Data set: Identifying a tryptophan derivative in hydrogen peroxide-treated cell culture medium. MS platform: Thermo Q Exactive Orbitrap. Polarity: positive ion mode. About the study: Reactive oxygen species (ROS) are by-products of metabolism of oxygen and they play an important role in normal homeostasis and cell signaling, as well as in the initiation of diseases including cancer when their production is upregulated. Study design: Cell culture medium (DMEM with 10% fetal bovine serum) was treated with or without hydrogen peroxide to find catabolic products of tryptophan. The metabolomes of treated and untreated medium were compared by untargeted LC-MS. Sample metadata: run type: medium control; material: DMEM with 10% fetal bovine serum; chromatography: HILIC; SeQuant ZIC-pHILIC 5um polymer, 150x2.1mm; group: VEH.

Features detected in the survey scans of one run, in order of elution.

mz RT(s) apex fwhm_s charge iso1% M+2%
70.0657 265 3.7e4 23 - - -
72.0450 266 1.5e5 15 - - -
123.0312 266 1.5e5 6 - - -
279.0898 266 9.5e4 26 - - -
114.0552 266 6.5e4 19 - - -
208.1536 266 5.9e4 26 - - -
202.1179 266 3.8e4 26 - - -
79.0346 267 3.3e5 5 - - -
173.0804 267 2.7e4 31 - - -
80.0211 268 1.4e5 18 - - -
79.0088 270 3.1e5 14 - - -
79.0342 270 2.9e5 8 - - -
299.1089 270 4.2e4 126 - - -
120.0654 270 3.8e4 13 - - -
226.0028 270 3.1e4 11 - - -
227.1745 270 2.7e4 33 - - -
79.0091 271 2.9e5 8 - - -
194.1532 271 4.5e4 72 - - -
89.0560 271 3.1e4 16 - - -
150.0579 271 2.7e4 18 - - -
157.0347 272 5.7e4 11 - - -
141.0767 272 3.9e4 19 - - -
131.1178 272 3.1e4 25 - - -
120.0479 273 2.3e5 18 - - -
164.0813 273 1.0e5 16 - - -
80.0500 273 8.1e4 19 - - -
90.0554 273 7.1e4 24 - - -
314.1797 273 6.7e4 32 - - -
386.9371 273 5.0e4 26 - - -
135.1028 273 3.8e4 4 - - -
369.1507 273 3.5e4 32 - - -
405.1983 273 3.1e4 80 - - -
155.0698 273 2.7e4 36 - - -
119.0605 275 1.4e5 18 - - -
213.0725 275 5.3e4 28 - - -
91.0296 275 3.9e4 80 - - -
147.0630 275 3.3e4 15 - - -
313.1746 275 3.0e4 171 - - -
166.9744 275 2.8e4 34 - - -
322.9089 275 2.8e4 167 - - -
191.0906 276 2.3e5 24 1 10 -
208.1171 276 6.8e4 26 - - -
237.1337 276 5.4e4 29 - - -
662.4986 276 3.9e4 72 1 52 -
444.4035 276 3.8e4 46 - - -
226.1793 276 2.9e4 66 - - -
79.0345 277 3.0e5 10 - - -
212.1511 277 4.6e4 11 - - -
364.1951 277 4.3e4 23 - - -
230.1491 277 4.2e4 29 - - -
124.0867 280 1.2e5 13 - - -
284.3301 280 1.2e5 49 - - -
167.1310 280 1.1e5 18 - - -
363.1829 280 5.7e4 88 - - -
301.2548 280 5.1e4 32 - - -
282.1186 280 3.2e4 37 - - -
79.0418 280 3.1e4 16 - - -
168.0894 281 6.9e4 24 - - -
166.0495 281 2.9e4 30 - - -
552.2634 281 2.6e4 77 - - -
123.0808 283 1.4e5 12 - - -
96.0448 283 1.1e5 27 - - -
102.0553 283 9.0e4 37 - - -
126.0774 283 2.7e4 23 - - -
280.2737 285 4.3e4 41 - - -
210.1092 285 2.9e4 23 - - -
173.0805 285 2.7e4 8 - - -
120.0657 287 3.6e5 18 - - -
167.0523 287 9.0e4 13 - - -
203.1384 288 9.8e4 57 - - -
172.0963 288 6.3e4 46 - - -
139.0976 288 5.4e4 24 - - -
138.0548 290 5.2e4 26 - - -
166.1086 294 2.7e5 22 - - -
188.1275 294 1.8e5 50 - - -
170.1172 295 3.4e5 23 - - -
263.0951 295 2.1e5 27 - - -
144.0653 295 1.3e5 41 - - -
250.0925 295 1.1e5 25 1 13 -
212.1497 295 5.6e4 27 - - -
142.1225 296 5.1e4 53 - - -
161.0916 296 3.4e4 23 - - -
180.0441 300 1.3e5 44 - - -
176.0371 300 1.1e5 35 - - -
270.1537 300 9.8e4 54 - - -
253.1272 302 6.8e4 54 - - -
73.0767 304 2.1e5 5 - - -
136.0868 307 3.4e5 5 - - -
151.0975 307 3.1e5 8 - - -
101.0714 307 2.8e5 11 - - -
84.0562 307 2.6e5 8 - - -
149.0820 307 2.5e5 5 - - -
123.0666 307 2.4e5 5 - - -
179.0923 307 2.2e5 7 - - -
113.0712 307 1.8e5 5 - - -
152.0816 307 1.8e5 5 - - -
154.0972 307 1.7e5 5 - - -
163.0975 307 1.7e5 5 - - -
128.0819 307 1.5e5 5 - - -
193.1078 307 1.5e5 11 - - -
138.0662 307 1.3e5 5 - - -
239.1479 307 1.3e5 5 - - -
166.0972 307 1.2e5 5 - - -
164.0927 307 1.2e5 5 - - -
175.0974 307 1.1e5 9 - - -
127.0867 307 1.1e5 5 - - -
114.0665 307 1.1e5 5 - - -
117.0661 307 1.1e5 5 - - -
165.0769 307 1.0e5 7 - - -
139.0977 307 9.1e4 11 - - -
108.0560 307 8.9e4 5 - - -
100.0510 307 8.2e4 5 - - -
197.1027 307 8.1e4 22 - - -
109.0764 307 7.7e4 5 - - -
156.0765 307 7.4e4 5 - - -
191.0913 307 7.3e4 5 - - -
134.0714 307 7.3e4 5 - - -
220.1183 307 7.2e4 7 - - -
85.0766 307 6.9e4 24 - - -
148.0868 307 6.5e4 5 - - -
115.0868 307 6.3e4 5 - - -
202.1078 307 6.2e4 7 - - -
217.1184 307 5.8e4 7 - - -
150.1024 307 5.8e4 5 - - -
153.0768 307 5.6e4 7 - - -
208.1183 307 5.0e4 7 - - -
126.1027 307 4.6e4 7 - - -
188.0916 307 4.5e4 5 - - -
204.1226 307 4.5e4 29 - - -
165.1133 307 4.4e4 5 - - -
138.1025 307 4.4e4 5 - - -
168.1127 307 4.3e4 7 - - -
218.1025 307 4.2e4 8 - - -
145.0969 307 4.1e4 8 - - -
142.0974 307 3.9e4 5 - - -
238.1291 307 3.8e4 32 - - -
164.0815 307 3.8e4 7 - - -
225.1955 307 3.8e4 11 - - -
216.1233 307 3.8e4 8 - - -
96.0562 307 3.4e4 5 - - -
178.0970 307 3.3e4 5 - - -
259.1288 307 3.0e4 5 - - -
135.0665 307 2.7e4 17 - - -
102.0917 308 5.3e4 154 - - -
239.1381 310 1.6e5 305 - - -
226.0525 312 1.3e5 27 1 9 -
230.0596 312 1.2e5 27 1 7 -
233.1488 312 5.7e4 43 - - -
252.1082 314 4.5e4 26 - - -
87.0558 315 6.2e4 18 - - -
116.0708 316 2.4e5 25 - - -
170.0921 316 1.6e5 29 - - -
153.0656 318 3.1e4 25 - - -
256.2988 318 2.6e4 56 - - -
156.0628 321 6.3e4 18 - - -
170.0809 321 5.7e4 21 - - -
146.0268 322 3.5e4 21 - - -
179.1033 322 2.7e4 29 - - -
124.0394 323 1.6e5 25 1 5 -
183.1012 323 1.4e5 34 1 8 -
212.0398 325 4.9e4 17 - - -
221.1166 326 6.3e4 57 1 13 -
158.0809 326 5.1e4 40 - - -
229.1540 328 1.7e5 34 1 13 -
176.0914 328 1.2e5 29 - - -
241.1038 328 7.7e4 30 - - -
234.1706 328 5.5e4 43 - - -
168.0653 329 1.8e5 17 1 6 -
150.0547 329 6.8e4 17 - - -
212.1501 332 7.2e4 36 - - -
226.1278 332 6.7e4 32 - - -
145.0134 332 2.9e4 48 - - -
209.1015 336 2.1e5 33 1 7 -
233.1570 336 1.6e5 29 - - -
211.9960 336 8.9e4 19 - - -
261.1200 336 3.1e4 116 - - -
269.1597 337 3.6e4 28 - - -
251.9879 337 2.8e4 22 - - -
236.0908 339 2.8e4 26 - - -
189.1229 340 2.4e5 33 1 7 -
234.1605 340 1.5e5 28 - - -
156.1017 342 9.3e4 32 - - -
75.0559 342 5.9e4 18 - - -
128.1071 342 3.8e4 32 - - -
335.1048 343 3.8e4 38 - - -
282.1901 344 2.5e5 26 - - -
294.2530 344 1.1e5 43 - - -
100.0397 344 9.0e4 20 - - -
174.1122 344 7.8e4 33 - - -
212.0377 344 7.3e4 23 - - -
139.0752 344 2.8e4 37 - - -
73.0766 347 3.5e5 5 - - -
122.0714 347 2.3e5 5 - - -
140.0817 347 1.9e5 5 - - -
137.0820 347 1.6e5 5 - - -
117.0660 347 1.0e5 15 - - -
136.0868 347 9.9e4 5 - - -
175.0976 347 6.9e4 19 - - -
154.0972 347 6.5e4 5 - - -
151.0974 347 6.3e4 9 - - -
123.0666 347 6.1e4 7 - - -
179.0923 347 5.5e4 5 - - -
163.0975 347 4.9e4 9 - - -
115.0868 347 4.6e4 36 - - -
134.0712 347 3.5e4 8 - - -
141.0768 347 3.3e4 8 - - -
181.1078 347 3.1e4 9 - - -
139.0975 347 3.0e4 9 - - -
164.0917 347 2.9e4 13 - - -
219.1333 351 8.9e4 53 - - -
371.0800 351 4.5e4 18 - - -
283.1932 351 2.8e4 28 - - -
140.0452 351 2.7e4 13 - - -
268.2371 351 2.6e4 35 - - -
479.1906 352 2.6e5 21 1 19 -
268.3412 352 2.7e4 19 - - -
269.1004 355 2.8e5 23 - - -
372.0764 355 1.9e5 22 - - -
215.1748 355 5.0e4 23 - - -
226.2269 355 5.0e4 34 - - -
268.1817 356 2.1e5 5 1 12 -
268.0219 356 2.0e5 10 1 12 -
203.1020 356 3.4e4 30 - - -
242.2217 356 3.2e4 47 - - -
191.0479 356 2.6e4 21 - - -
137.0820 358 8.5e4 5 - - -
75.1004 358 6.5e4 354 - - -
128.0818 358 5.9e4 6 - - -
102.0665 358 4.5e4 12 - - -
265.1765 358 3.0e4 37 - - -
294.0994 358 2.8e4 19 - - -
252.2425 359 1.1e5 38 - - -
267.8636 359 4.2e4 14 - - -
112.0395 359 3.4e4 15 - - -
307.1293 359 2.6e4 23 - - -
140.0297 360 5.2e4 21 - - -
135.0877 360 4.3e4 50 - - -
118.0662 360 2.6e4 8 - - -
137.0306 361 2.8e4 21 - - -
239.9802 361 2.7e4 15 - - -
148.0424 363 8.7e4 26 - - -
73.0766 364 3.2e5 5 - - -
136.0228 364 5.5e4 21 - - -
97.0401 364 3.6e4 22 - - -
88.0398 364 2.7e4 23 - - -
220.1762 365 1.2e5 21 1 9 -
135.0303 365 5.9e4 22 - - -
131.0637 365 2.9e4 15 - - -
184.0963 366 8.0e4 26 - - -
264.0810 366 5.2e4 22 - - -
230.2470 366 4.6e4 45 - - -
391.9594 366 3.3e4 89 - - -
118.0663 366 2.7e4 9 - - -
99.0557 368 2.4e5 22 - - -
81.0453 368 8.9e4 21 - - -
246.1134 368 5.1e4 26 - - -
202.1068 369 2.2e5 26 1 9 -
258.0730 369 9.9e4 22 - - -
291.2341 369 9.1e4 33 1 19 -
324.0904 369 7.3e4 27 - - -
239.1744 369 3.2e4 45 - - -
225.0685 370 1.1e5 18 - - -
215.1384 370 1.1e5 29 - - -
136.0899 370 8.9e4 13 - - -
172.1521 370 7.0e4 33 - - -
346.0725 370 3.0e4 21 - - -
135.9749 370 3.0e4 8 - - -
306.1207 370 2.8e4 26 - - -
137.0819 373 1.2e5 5 - - -
136.0320 373 8.5e4 12 - - -
151.0969 373 5.6e4 5 - - -
154.0972 373 5.5e4 5 - - -
179.0921 373 4.6e4 6 - - -
120.1020 373 4.0e4 16 - - -
164.0925 373 3.1e4 8 - - -
139.0975 373 3.1e4 9 - - -
170.0921 373 2.9e4 12 - - -
144.0654 374 1.1e5 25 - - -
166.9798 374 2.7e4 93 - - -
160.0965 376 1.3e5 30 - - -
158.1173 376 1.2e5 21 1 8 -
111.0556 376 1.2e5 121 - - -
128.0706 376 9.5e4 79 - - -
290.1223 376 3.3e4 26 - - -
182.0556 376 3.2e4 22 - - -
178.0528 376 3.1e4 25 - - -
347.1484 376 2.9e4 13 - - -
137.0587 377 1.5e5 16 - - -
190.1432 377 4.4e4 25 - - -
280.1324 377 4.1e4 34 - - -
276.1255 377 3.9e4 35 - - -
112.0620 377 2.7e4 17 - - -
136.0908 378 1.2e5 18 - - -
154.0719 381 4.6e4 17 - - -
238.0735 381 4.3e4 25 - - -
328.1378 381 2.7e4 34 - - -
237.0862 382 1.3e5 20 1 11 -
219.0757 382 2.8e4 23 - - -
137.0457 384 4.9e4 20 - - -
142.0861 385 5.1e4 33 - - -
141.0507 385 3.2e4 86 - - -
114.0915 386 3.1e5 5 - - -
90.0555 386 1.5e5 26 - - -
165.0755 386 1.2e5 23 - - -
126.0663 386 8.3e4 31 - - -
192.0859 386 6.7e4 25 - - -
396.9149 386 3.4e4 104 - - -
138.0548 386 3.2e4 20 - - -
96.0449 386 3.1e4 23 - - -
146.0809 388 1.1e5 14 - - -
221.1480 388 2.9e4 22 - - -
186.0755 388 2.9e4 20 - - -
226.0677 388 2.9e4 18 - - -
74.0607 389 2.1e5 19 - - -
166.0722 389 7.9e4 15 - - -
218.1381 392 2.9e5 20 1 9 -
103.0394 392 3.0e4 24 - - -
167.0922 393 3.3e5 12 - - -
114.0915 393 3.1e5 153 - - -
185.1102 393 2.3e5 23 - - -
182.1019 393 2.3e5 23 - - -
100.0397 393 7.5e4 18 - - -
165.0859 393 5.2e4 27 - - -
175.1074 393 4.2e4 15 - - -
104.0532 396 2.9e4 17 - - -
145.1334 397 9.4e4 7 - - -
158.0809 399 7.1e4 21 - - -
145.0134 399 2.8e4 95 - - -
166.0460 400 2.2e5 7 - - -
187.1436 400 3.2e4 13 - - -
149.0231 402 2.9e5 6 1 9 -
116.0447 402 3.1e4 18 - - -
316.1354 402 2.8e4 18 - - -
136.0616 403 1.4e5 10 - - -
241.1537 403 1.1e5 26 - - -
149.0820 403 6.6e4 27 - - -
258.1691 403 4.9e4 13 - - -
250.0419 403 4.5e4 12 - - -
215.0936 403 4.4e4 25 - - -
300.1196 403 4.3e4 26 - - -
166.9798 403 4.2e4 21 - - -
163.0790 403 3.6e4 16 - - -
206.0661 403 2.7e4 10 - - -
120.1041 404 3.5e5 5 - - -
208.0632 404 1.0e5 22 - - -
166.2035 404 8.8e4 15 - - -
220.1550 404 5.3e4 24 - - -
115.0504 404 3.9e4 19 - - -
295.1569 404 3.8e4 23 - - -
229.1539 404 3.4e4 18 - - -
209.0680 404 3.3e4 79 - - -
88.0583 404 3.0e4 19 - - -
164.0825 404 2.8e4 18 - - -
125.0379 404 2.7e4 84 - - -
192.0682 404 2.6e4 14 - - -
129.0774 406 1.1e5 5 - - -
121.0776 406 7.6e4 7 - - -
213.0935 406 4.5e4 16 - - -
150.0757 406 2.7e4 21 - - -
146.1173 407 7.4e4 35 - - -
105.0426 407 5.5e4 36 - - -
528.2399 407 3.8e4 14 - - -
103.0359 407 3.5e4 8 - - -
167.1062 407 3.3e4 20 - - -
212.1497 408 1.9e5 8 - - -
129.1308 408 1.5e5 18 - - -
244.0626 408 1.4e5 20 - - -
188.0312 408 1.2e5 22 - - -
148.0754 408 7.9e4 12 - - -
330.0586 408 7.9e4 20 - - -
255.1442 408 6.5e4 35 - - -
103.0733 408 5.4e4 17 - - -
121.1080 408 4.2e4 17 - - -
128.1075 408 4.2e4 14 - - -
303.5225 408 3.9e4 15 - - -
120.1529 408 3.6e4 11 - - -
120.1284 408 3.5e4 18 - - -
245.0153 408 2.8e4 21 - - -
226.0233 408 2.8e4 25 - - -
119.9852 408 2.8e4 16 - - -
201.0515 410 2.5e5 21 - - -
377.1727 410 2.2e5 17 - - -
162.0758 410 2.0e5 24 - - -
217.1391 410 1.6e5 14 - - -
331.1639 410 1.5e5 12 - - -
194.0839 410 1.2e5 19 - - -
341.1912 410 1.1e5 13 - - -
366.1298 410 8.7e4 13 - - -
221.1164 410 8.6e4 132 - - -
341.1547 410 8.1e4 13 - - -
175.9855 410 6.6e4 17 - - -
245.0588 410 5.5e4 21 - - -
84.0643 410 4.9e4 61 - - -
467.1871 410 4.2e4 17 - - -
383.2163 410 4.2e4 24 - - -
127.0979 410 4.2e4 10 - - -
176.1975 410 3.5e4 17 - - -
628.3153 410 3.3e4 18 - - -
204.0415 410 2.8e4 16 - - -
279.2516 410 2.6e4 20 - - -
